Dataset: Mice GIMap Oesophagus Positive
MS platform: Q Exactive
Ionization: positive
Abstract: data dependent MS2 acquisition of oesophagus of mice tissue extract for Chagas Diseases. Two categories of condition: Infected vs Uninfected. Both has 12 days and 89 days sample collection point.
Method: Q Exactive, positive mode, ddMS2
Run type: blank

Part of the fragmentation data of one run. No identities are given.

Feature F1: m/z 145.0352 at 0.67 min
strong (>30%): 121.9661 62.9293 103.9555
weak (<5%): 122.0191

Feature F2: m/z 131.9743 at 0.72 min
strong (>30%): 122.0193 99.0033
medium (5-30%): 90.9033 104.0087 80.9927 97.0077 78.9970 72.9371 60.9866

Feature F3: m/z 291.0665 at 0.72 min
strong (>30%): 149.9724 172.9883
medium (5-30%): 62.9292 250.0401 244.9041 131.9618 202.8943 121.9662 268.0498 267.9205 291.0658
weak (<5%): 84.9599

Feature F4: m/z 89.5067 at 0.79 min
strong (>30%): 87.0040 72.9371 77.9988
medium (5-30%): 72.0444 55.9347

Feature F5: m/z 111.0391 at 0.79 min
strong (>30%): 88.0042
medium (5-30%): 97.0095 78.9989 87.0040

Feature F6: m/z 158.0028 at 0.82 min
strong (>30%): 106.9919 111.9683 125.0025 97.0076 78.9970
medium (5-30%): 70.9418 54.9472 88.9524 129.9788 139.9632
weak (<5%): 60.9866

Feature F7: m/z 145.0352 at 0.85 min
strong (>30%): 121.9661 62.9293 103.9556

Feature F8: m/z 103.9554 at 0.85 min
strong (>30%): 62.9293
medium (5-30%): 58.0654 103.9556

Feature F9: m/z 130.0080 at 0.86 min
strong (>30%): 97.0076 78.9970
medium (5-30%): 120.0236 102.0130 130.0079 60.9867
weak (<5%): 88.9526

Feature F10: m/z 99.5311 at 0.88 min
strong (>30%): 88.0042
medium (5-30%): 97.0096 87.0041 78.9989 56.9651 71.0492 72.9371
weak (<5%): 57.9350 90.9477 83.0130 60.0447

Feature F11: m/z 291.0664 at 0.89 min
strong (>30%): 149.9723 172.9883
medium (5-30%): 250.0400 62.9292 268.0491 131.9614 244.9044 202.8937 267.9208 121.9661 291.0693
weak (<5%): 254.8992

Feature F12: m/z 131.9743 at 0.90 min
strong (>30%): 122.0192 99.0033
medium (5-30%): 90.9032 80.9927 104.0086 78.9971 97.0078 60.9868
weak (<5%): 72.9371

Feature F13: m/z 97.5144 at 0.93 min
strong (>30%): 86.0064 56.9651 77.0011
medium (5-30%): 70.9418 56.9426 88.9523 72.9372 95.0115
weak (<5%): 74.9977 55.0546 79.0543 69.0448 55.0182

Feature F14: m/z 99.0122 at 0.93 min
strong (>30%): 87.0040 77.9988
medium (5-30%): 72.9371 88.0041 90.9477 71.0492
weak (<5%): 96.0093 97.0095

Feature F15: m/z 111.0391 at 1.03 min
strong (>30%): 88.0042
medium (5-30%): 97.0096 78.9989 87.0041

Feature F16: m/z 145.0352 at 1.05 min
strong (>30%): 121.9661 62.9293 103.9556

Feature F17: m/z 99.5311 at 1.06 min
strong (>30%): 88.0042
medium (5-30%): 97.0095 78.9989 87.0040 71.0492 56.9651 72.9372 57.9351
weak (<5%): 77.9988 90.9480 83.0127 83.0855

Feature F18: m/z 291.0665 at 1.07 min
strong (>30%): 149.9723 172.9883
medium (5-30%): 250.0398 62.9293 244.9046 131.9619 268.0509 121.9662 267.9220 202.8940 291.0662 235.8704

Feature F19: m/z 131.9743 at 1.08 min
strong (>30%): 122.0192 99.0033
medium (5-30%): 90.9033 104.0087 80.9927 78.9971 97.0077
weak (<5%): 72.9371 60.9866

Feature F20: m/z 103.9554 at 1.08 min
strong (>30%): 62.9293
medium (5-30%): 58.0654
weak (<5%): 103.9555 62.0602

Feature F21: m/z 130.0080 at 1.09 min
strong (>30%): 97.0076 78.9971
medium (5-30%): 120.0236 102.0130 60.9867 130.0080
weak (<5%): 88.9525

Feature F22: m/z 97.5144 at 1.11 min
strong (>30%): 86.0064 56.9651 77.0011
medium (5-30%): 70.9418 88.9524 56.9425 72.9371 74.9977 95.0117
weak (<5%): 69.0448

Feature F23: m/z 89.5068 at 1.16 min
strong (>30%): 87.0041 72.9372 77.9988
medium (5-30%): 72.0445 55.9346
weak (<5%): 72.0808

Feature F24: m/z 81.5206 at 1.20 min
strong (>30%): 56.9651 79.0543
medium (5-30%): 53.0389

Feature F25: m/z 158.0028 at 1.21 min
strong (>30%): 111.9683 106.9919 125.0025 97.0076 78.9970 70.9418
medium (5-30%): 54.9472 88.9523 139.9632 129.9788
weak (<5%): 60.9867 128.9710

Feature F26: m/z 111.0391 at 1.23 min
strong (>30%): 88.0042
medium (5-30%): 97.0096 78.9989 87.0041

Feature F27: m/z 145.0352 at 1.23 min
strong (>30%): 121.9662 62.9293 103.9556

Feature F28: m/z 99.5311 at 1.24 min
strong (>30%): 88.0042
medium (5-30%): 97.0096 71.0492 78.9989 56.9651 87.0042 72.9371 77.9988
weak (<5%): 55.0546 74.9376 57.9351 60.0447

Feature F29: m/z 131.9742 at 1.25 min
strong (>30%): 122.0193 99.0033
medium (5-30%): 90.9032 104.0086 80.9928 97.0076 78.9972
weak (<5%): 72.9371 60.9866

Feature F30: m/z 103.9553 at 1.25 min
strong (>30%): 62.9293
medium (5-30%): 58.0654
weak (<5%): 103.9555 62.0602

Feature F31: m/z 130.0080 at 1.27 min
strong (>30%): 97.0076 78.9971
medium (5-30%): 120.0236 60.9867 102.0130 130.0079

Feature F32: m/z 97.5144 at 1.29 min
strong (>30%): 86.0064 56.9651 77.0011
medium (5-30%): 70.9419 56.9425 88.9524 72.9372 74.9977
weak (<5%): 69.0450 55.0546 95.0117

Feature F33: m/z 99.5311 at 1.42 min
strong (>30%): 88.0042
medium (5-30%): 97.0096 78.9989 87.0041 56.9651 71.0492 72.9372
weak (<5%): 57.9351 83.0855 77.9990

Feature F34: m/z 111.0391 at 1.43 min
strong (>30%): 88.0043
medium (5-30%): 97.0096 78.9989
weak (<5%): 87.0041

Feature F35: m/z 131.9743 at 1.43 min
strong (>30%): 122.0193 99.0033
medium (5-30%): 90.9033 80.9928 104.0088 97.0077 78.9972 60.9867
weak (<5%): 72.9372

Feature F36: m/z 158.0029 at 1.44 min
strong (>30%): 106.9920 111.9683 125.0025 97.0076 78.9971
medium (5-30%): 70.9419 54.9472 88.9524 129.9788 139.9634
weak (<5%): 60.9867 139.9817

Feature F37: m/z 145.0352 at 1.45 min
strong (>30%): 121.9661 62.9293 103.9556

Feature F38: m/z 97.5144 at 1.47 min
strong (>30%): 86.0064 56.9651 77.0011
medium (5-30%): 70.9419 88.9523 56.9426 72.9372 95.0116
weak (<5%): 74.9976

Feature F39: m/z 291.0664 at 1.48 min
strong (>30%): 149.9724 172.9884
medium (5-30%): 250.0401 62.9293 131.9616 244.9048 121.9662 202.8940 267.9200 268.0504
weak (<5%): 291.0676

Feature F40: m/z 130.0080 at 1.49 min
strong (>30%): 97.0077 78.9971
medium (5-30%): 120.0236 102.0130 60.9868 130.0080

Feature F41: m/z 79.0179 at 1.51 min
strong (>30%): 56.9651
medium (5-30%): 79.0214 58.5049 67.5100 63.9979 76.5152 61.0109
weak (<5%): 53.0388

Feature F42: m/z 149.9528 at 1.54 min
strong (>30%): 122.0192 105.9630 132.0037 99.0033
medium (5-30%): 113.9637 72.9372 104.0086 90.9033 80.9927 131.9299 131.9751 78.9971 90.9476
weak (<5%): 97.0077

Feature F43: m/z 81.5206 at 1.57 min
strong (>30%): 56.9651 79.0544
medium (5-30%): 53.0390

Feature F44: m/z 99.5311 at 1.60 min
strong (>30%): 88.0042
medium (5-30%): 97.0095 78.9989 87.0042 71.0493 56.9652 72.9372 57.9351

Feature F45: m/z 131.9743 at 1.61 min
strong (>30%): 122.0193 99.0033
medium (5-30%): 80.9928 90.9032 104.0086 97.0077 78.9972
weak (<5%): 72.9371 60.9867

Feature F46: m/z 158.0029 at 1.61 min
strong (>30%): 111.9684 106.9920 125.0026 97.0077 78.9971 70.9419
medium (5-30%): 54.9472 88.9524 139.9633 129.9789

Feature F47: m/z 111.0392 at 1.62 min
strong (>30%): 88.0043
medium (5-30%): 97.0096 78.9989 87.0042

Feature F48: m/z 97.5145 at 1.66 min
strong (>30%): 86.0064 56.9651 77.0012
medium (5-30%): 70.9419 56.9425 88.9524 72.9372
weak (<5%): 74.9978 55.0546

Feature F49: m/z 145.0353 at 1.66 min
strong (>30%): 121.9662 62.9293 103.9556

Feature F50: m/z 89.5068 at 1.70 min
strong (>30%): 87.0041 72.9372 77.9988
medium (5-30%): 72.0445 55.9347

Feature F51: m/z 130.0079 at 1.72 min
strong (>30%): 97.0076 78.9971
medium (5-30%): 120.0236 130.0080 102.0131 60.9867

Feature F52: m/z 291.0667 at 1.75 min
strong (>30%): 149.9724 172.9884
medium (5-30%): 62.9293 250.0397 131.9618 268.0500 121.9663 244.9041 291.0667 202.8933 267.9208

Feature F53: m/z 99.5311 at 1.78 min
strong (>30%): 88.0042
medium (5-30%): 97.0096 78.9989 87.0041 56.9651 71.0492 72.9371
weak (<5%): 57.9350 90.9477

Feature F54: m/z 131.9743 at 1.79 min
strong (>30%): 122.0191 99.0032
medium (5-30%): 90.9032 80.9925 104.0086 97.0076 78.9970 60.9867

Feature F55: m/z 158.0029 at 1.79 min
strong (>30%): 111.9683 106.9919 125.0025 97.0076 78.9970 70.9418
medium (5-30%): 54.9472 88.9523 129.9788 139.9632
weak (<5%): 60.9867 116.9473

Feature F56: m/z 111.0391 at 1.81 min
strong (>30%): 88.0042 97.0095
medium (5-30%): 78.9989 87.0041

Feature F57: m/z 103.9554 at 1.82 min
strong (>30%): 62.9293
medium (5-30%): 58.0654
weak (<5%): 103.9556

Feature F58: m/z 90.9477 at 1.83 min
strong (>30%): 56.9651
medium (5-30%): 79.0179 70.0127

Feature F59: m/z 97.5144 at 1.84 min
strong (>30%): 86.0064 56.9651 77.0011
medium (5-30%): 70.9418 56.9425 88.9524 72.9372
weak (<5%): 74.9978 95.0116

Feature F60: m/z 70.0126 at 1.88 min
strong (>30%): 56.9651
